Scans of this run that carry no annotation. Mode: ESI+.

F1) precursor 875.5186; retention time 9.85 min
pk 184.072 14
pk 266.003 11
pk 268.007 29
pk 269.000 9
pk 281.996 16
pk 283.968 8
pk 284.000 100
pk 285.000 16
pk 319.268 6
pk 321.975 8
pk 322.019 9
pk 325.003 9
pk 520.209 8
pk 575.500 15
pk 576.518 10
pk 577.512 13
pk 577.544 12
pk 599.482 11

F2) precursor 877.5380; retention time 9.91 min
pk 184.054 8
pk 184.073 11
pk 268.003 40
pk 269.002 10
pk 281.985 9
pk 283.998 100
pk 285.997 9
pk 305.941 8
pk 305.982 14
pk 322.013 21
pk 325.010 8
pk 520.209 7
pk 575.490 9
pk 577.513 12
pk 599.490 10
pk 600.505 7
pk 601.517 11
pk 606.276 10

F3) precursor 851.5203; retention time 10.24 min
pk 125.111 9
pk 184.072 21
pk 266.991 7
pk 268.005 34
pk 269.012 15
pk 281.991 8
pk 282.013 10
pk 283.995 100
pk 284.999 20
pk 285.996 13
pk 305.960 14
pk 306.975 6
pk 322.013 13
pk 551.513 26
pk 578.266 8
pk 634.441 5

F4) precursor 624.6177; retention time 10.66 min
pk 250.256 4
pk 252.268 17
pk 264.268 95
pk 265.270 32
pk 282.278 27
pk 283.280 7
pk 289.943 4
pk 292.917 4
pk 411.989 5
pk 456.022 4
pk 475.989 4
pk 477.981 11
pk 540.005 23
pk 558.024 5
pk 621.941 5
pk 622.030 100
pk 623.030 20

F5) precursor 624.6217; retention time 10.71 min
pk 183.190 5
pk 245.905 4
pk 252.274 11
pk 264.267 89
pk 265.276 16
pk 282.275 18
pk 283.280 10
pk 289.945 6
pk 352.023 5
pk 373.958 5
pk 413.972 8
pk 475.986 7
pk 478.001 8
pk 539.963 5
pk 540.011 25
pk 558.004 13
pk 622.032 100
pk 623.030 22

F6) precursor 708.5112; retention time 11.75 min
pk 439.200 14
pk 495.267 66
pk 496.272 18
pk 497.272 9
pk 551.185 4
pk 551.241 5
pk 551.333 88
pk 552.341 27
pk 553.337 6
pk 554.320 4
pk 607.298 4
pk 607.390 100
pk 608.398 27
pk 609.367 5
pk 609.405 7
pk 663.316 5
pk 663.453 51
pk 664.462 36

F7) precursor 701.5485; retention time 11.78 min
pk 161.134 4
pk 333.202 100
pk 334.207 23
pk 335.218 9
pk 701.556 34

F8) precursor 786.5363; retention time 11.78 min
pk 86.095 8
pk 123.091 17
pk 124.087 75
pk 125.086 10
pk 146.982 15
pk 164.002 4
pk 184.072 100
pk 185.040 4
pk 333.195 4
pk 358.927 4
pk 414.678 4
pk 551.327 12
pk 552.345 7
pk 607.386 13
pk 608.391 8
pk 663.463 13
pk 665.445 6
pk 701.536 14

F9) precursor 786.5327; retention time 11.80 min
pk 122.094 8
pk 123.089 8
pk 124.085 63
pk 125.088 6
pk 146.979 8
pk 184.072 100
pk 185.075 5
pk 333.196 8
pk 495.272 8
pk 551.326 10
pk 552.333 6
pk 601.539 6
pk 607.390 13
pk 608.385 8
pk 664.450 6
pk 701.561 5
pk 702.547 7
pk 703.555 5

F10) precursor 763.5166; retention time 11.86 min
pk 101.072 26
pk 184.073 100
pk 185.074 14
pk 186.088 7
pk 215.165 4
pk 333.191 4
pk 387.902 4
pk 388.859 5
pk 701.544 10
pk 702.555 16
pk 703.553 10
pk 759.497 6
pk 759.546 5
pk 760.486 5
pk 761.515 9
pk 761.603 6

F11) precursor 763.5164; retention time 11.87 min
pk 101.070 19
pk 184.073 100
pk 185.075 9
pk 387.898 7
pk 417.842 5
pk 437.726 5
pk 619.530 5
pk 664.444 5
pk 701.557 19
pk 702.478 7
pk 702.554 27
pk 703.501 6
pk 703.558 22
pk 704.561 14
pk 759.503 6
pk 760.582 8
pk 761.486 8
pk 761.527 10

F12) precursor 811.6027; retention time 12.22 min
pk 146.981 24
pk 184.073 100
pk 186.076 7
pk 605.566 6
pk 624.502 6
pk 752.540 6
pk 754.555 5
pk 756.556 11
pk 809.625 5

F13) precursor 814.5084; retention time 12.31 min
pk 146.981 7
pk 184.073 100
pk 185.078 11
pk 264.271 8
pk 698.484 7
pk 755.543 5
pk 756.561 10
pk 757.552 5
pk 812.635 5

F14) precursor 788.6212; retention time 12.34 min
pk 146.985 16
pk 184.072 100
pk 185.075 11

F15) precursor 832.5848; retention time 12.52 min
pk 124.999 13
pk 146.978 9
pk 147.114 11
pk 173.104 5
pk 181.084 7
pk 184.074 100
pk 185.085 8
pk 215.187 5
pk 462.854 8
pk 532.593 7
pk 627.521 5
pk 649.509 9
pk 775.535 7

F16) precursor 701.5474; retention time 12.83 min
pk 333.204 100
pk 334.207 16
pk 371.360 6
pk 701.548 40

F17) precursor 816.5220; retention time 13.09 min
pk 120.966 6
pk 146.979 23
pk 163.996 7
pk 167.989 5
pk 174.109 7
pk 184.074 100
pk 185.078 14
pk 414.707 6
pk 513.675 6
pk 573.493 9
pk 614.624 6
pk 653.547 6
pk 675.534 6
pk 756.558 11
pk 757.568 12

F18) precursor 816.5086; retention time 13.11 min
pk 86.092 5
pk 120.968 5
pk 137.057 5
pk 146.982 22
pk 164.012 8
pk 184.073 100
pk 185.078 13
pk 372.890 4
pk 574.498 6
pk 697.482 8
pk 756.555 18
pk 757.554 19
pk 814.507 5
pk 816.511 6

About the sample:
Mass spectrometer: maXis
Study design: Blood samples from antibiotic-treated mice were profiled by mass spectrometry.
Sample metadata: method: maXis qTOF; run type: blank
Data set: Antibiotic Mice blood 2.11.19
Tags: antibiotics
